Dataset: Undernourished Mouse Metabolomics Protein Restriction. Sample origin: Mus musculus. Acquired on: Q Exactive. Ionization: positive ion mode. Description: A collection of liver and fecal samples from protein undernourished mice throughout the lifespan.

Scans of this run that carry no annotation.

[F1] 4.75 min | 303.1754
mz 180.105 intens 999
mz 124.078 intens 308
mz 138.093 intens 115
mz 303.176 intens 102
mz 121.090 intens 97
mz 120.083 intens 78
mz 96.082 intens 50
mz 257.132 intens 44
mz 243.152 intens 37
mz 137.062 intens 37

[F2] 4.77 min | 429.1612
mz 107.051 intens 999
mz 287.096 intens 306
mz 168.044 intens 181
mz 306.113 intens 173
mz 86.098 intens 134
mz 288.103 intens 113
mz 122.038 intens 77
mz 139.041 intens 68
mz 167.036 intens 56
mz 163.042 intens 49

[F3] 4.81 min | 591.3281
mz 591.325 intens 999
mz 344.177 intens 848
mz 343.170 intens 700
mz 285.164 intens 367
mz 467.248 intens 190
mz 211.126 intens 172
mz 136.078 intens 144
mz 225.142 intens 138
mz 271.148 intens 104
mz 164.073 intens 102

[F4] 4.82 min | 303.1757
mz 180.105 intens 999
mz 124.078 intens 300
mz 138.093 intens 103
mz 120.083 intens 84
mz 96.082 intens 81
mz 303.173 intens 71
mz 121.090 intens 67

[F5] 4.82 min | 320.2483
mz 149.082 intens 999
mz 166.089 intens 872
mz 148.078 intens 837
mz 167.092 intens 722
mz 274.167 intens 472
mz 302.165 intens 382
mz 194.084 intens 368
mz 195.087 intens 262
mz 134.062 intens 197
mz 106.067 intens 193

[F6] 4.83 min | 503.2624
mz 272.132 intens 999
mz 138.093 intens 361
mz 366.176 intens 332
mz 107.051 intens 307
mz 503.261 intens 155
mz 260.132 intens 89
mz 154.089 intens 80
mz 254.120 intens 63
mz 485.329 intens 43
mz 300.175 intens 41

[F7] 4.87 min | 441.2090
mz 177.057 intens 999
mz 145.031 intens 601
mz 265.158 intens 313
mz 117.035 intens 231
mz 149.062 intens 80
mz 89.040 intens 58
mz 441.208 intens 49
mz 291.138 intens 31

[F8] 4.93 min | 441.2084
mz 177.057 intens 999
mz 145.031 intens 603
mz 265.158 intens 306
mz 117.035 intens 212
mz 149.062 intens 64
mz 89.040 intens 49
mz 441.209 intens 49
mz 291.138 intens 38
mz 248.132 intens 32

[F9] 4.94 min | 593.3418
mz 344.177 intens 999
mz 593.342 intens 831
mz 343.170 intens 509
mz 285.164 intens 365
mz 211.126 intens 152
mz 164.073 intens 135
mz 136.078 intens 129
mz 468.256 intens 128
mz 225.142 intens 110
mz 212.134 intens 93

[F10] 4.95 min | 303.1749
mz 180.105 intens 999
mz 124.078 intens 270
mz 138.094 intens 106
mz 120.083 intens 99
mz 303.173 intens 88
mz 96.082 intens 77
mz 121.091 intens 63
mz 137.062 intens 58
mz 257.131 intens 31

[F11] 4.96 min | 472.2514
mz 180.105 intens 999
mz 347.165 intens 263
mz 303.175 intens 232
mz 124.078 intens 117
mz 472.250 intens 78
mz 138.094 intens 68
mz 168.068 intens 54
mz 108.046 intens 49
mz 120.083 intens 41
mz 86.098 intens 39

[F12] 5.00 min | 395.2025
mz 271.124 intens 999
mz 395.202 intens 861
mz 272.132 intens 563
mz 226.126 intens 368
mz 212.110 intens 358
mz 124.078 intens 293
mz 198.094 intens 199
mz 120.083 intens 138
mz 107.051 intens 84
mz 254.121 intens 84

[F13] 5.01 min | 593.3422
mz 344.177 intens 999
mz 593.341 intens 935
mz 343.170 intens 515
mz 285.164 intens 395
mz 164.073 intens 151
mz 211.126 intens 150
mz 136.078 intens 149
mz 468.254 intens 143
mz 225.142 intens 125
mz 212.133 intens 112

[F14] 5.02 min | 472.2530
mz 180.105 intens 999
mz 347.165 intens 284
mz 303.175 intens 214
mz 124.078 intens 114
mz 472.251 intens 73
mz 138.093 intens 71
mz 168.068 intens 65
mz 108.046 intens 61
mz 120.083 intens 51

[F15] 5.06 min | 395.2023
mz 271.124 intens 999
mz 395.202 intens 861
mz 272.132 intens 655
mz 226.126 intens 456
mz 212.110 intens 276
mz 124.078 intens 270
mz 198.095 intens 195
mz 120.083 intens 194
mz 107.051 intens 150
mz 121.090 intens 63

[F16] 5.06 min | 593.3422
mz 344.178 intens 999
mz 593.342 intens 841
mz 343.170 intens 501
mz 285.164 intens 357
mz 164.073 intens 149
mz 211.126 intens 143
mz 468.255 intens 140
mz 212.133 intens 110
mz 136.078 intens 109
mz 225.141 intens 108

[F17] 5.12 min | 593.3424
mz 344.177 intens 999
mz 593.342 intens 916
mz 343.170 intens 536
mz 285.164 intens 373
mz 468.255 intens 185
mz 211.126 intens 163
mz 164.073 intens 136
mz 136.078 intens 131
mz 271.147 intens 110
mz 225.142 intens 110

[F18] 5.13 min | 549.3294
mz 478.269 intens 999
mz 126.024 intens 541
mz 496.280 intens 209
mz 197.136 intens 121
mz 307.246 intens 120
mz 514.291 intens 117
mz 199.151 intens 111
mz 335.242 intens 102
mz 159.119 intens 100
mz 171.119 intens 98

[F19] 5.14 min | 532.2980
mz 126.024 intens 999
mz 478.269 intens 666
mz 479.273 intens 188
mz 460.259 intens 181
mz 335.242 intens 159
mz 496.281 intens 152
mz 497.283 intens 130
mz 145.103 intens 113
mz 157.104 intens 103
mz 199.151 intens 96

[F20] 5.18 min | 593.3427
mz 593.341 intens 999
mz 344.177 intens 992
mz 343.170 intens 519
mz 285.164 intens 447
mz 164.073 intens 194
mz 211.126 intens 164
mz 468.255 intens 162
mz 136.078 intens 143
mz 469.262 intens 129
mz 271.148 intens 109

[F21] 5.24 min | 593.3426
mz 344.178 intens 999
mz 593.342 intens 803
mz 343.170 intens 511
mz 285.164 intens 336
mz 164.073 intens 135
mz 211.126 intens 132
mz 225.142 intens 127
mz 136.078 intens 125
mz 468.256 intens 120
mz 270.140 intens 92

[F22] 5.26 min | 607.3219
mz 180.105 intens 999
mz 303.175 intens 471
mz 124.078 intens 180
mz 482.237 intens 64
mz 138.093 intens 64
mz 120.082 intens 44
mz 164.073 intens 41
mz 317.155 intens 34
mz 96.082 intens 33

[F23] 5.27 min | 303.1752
mz 180.105 intens 999
mz 124.077 intens 225
mz 137.062 intens 161
mz 303.174 intens 138
mz 120.083 intens 114
mz 243.153 intens 83
mz 138.094 intens 65
mz 96.082 intens 64
mz 121.090 intens 54
mz 163.078 intens 41

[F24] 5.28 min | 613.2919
mz 462.274 intens 999
mz 126.024 intens 622
mz 480.284 intens 510
mz 498.295 intens 402
mz 337.257 intens 290
mz 209.135 intens 218
mz 516.306 intens 194
mz 319.246 intens 191
mz 227.146 intens 143
mz 159.119 intens 125

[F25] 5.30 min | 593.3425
mz 344.177 intens 999
mz 593.341 intens 879
mz 343.170 intens 545
mz 285.164 intens 345
mz 468.255 intens 152
mz 211.126 intens 140
mz 136.078 intens 117
mz 164.073 intens 113
mz 225.142 intens 103
mz 212.134 intens 88

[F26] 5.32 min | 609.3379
mz 180.105 intens 999
mz 303.175 intens 443
mz 124.078 intens 179
mz 466.241 intens 83
mz 138.094 intens 55
mz 591.324 intens 51
mz 120.082 intens 49
mz 484.251 intens 48
mz 164.073 intens 42
mz 96.082 intens 36

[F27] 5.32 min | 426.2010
mz 165.093 intens 999
mz 301.184 intens 279
mz 426.200 intens 276
mz 203.110 intens 257
mz 137.098 intens 134
mz 283.174 intens 127
mz 126.024 intens 124
mz 149.099 intens 101
mz 208.067 intens 83
mz 189.094 intens 73

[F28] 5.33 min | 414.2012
mz 151.078 intens 999
mz 126.024 intens 318
mz 191.110 intens 177
mz 289.184 intens 107
mz 123.082 intens 99
mz 271.173 intens 74
mz 95.087 intens 72
mz 264.130 intens 55
mz 69.071 intens 54
mz 276.131 intens 52

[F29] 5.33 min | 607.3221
mz 180.105 intens 999
mz 303.175 intens 432
mz 124.078 intens 206
mz 164.073 intens 75
mz 482.237 intens 72
mz 138.093 intens 56
mz 120.083 intens 36
mz 301.160 intens 33

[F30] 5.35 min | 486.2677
mz 180.105 intens 999
mz 152.073 intens 653
mz 194.084 intens 391
mz 168.104 intens 222
mz 305.191 intens 139
mz 293.190 intens 124
mz 166.089 intens 116
mz 85.030 intens 106
mz 108.082 intens 95
mz 96.082 intens 71
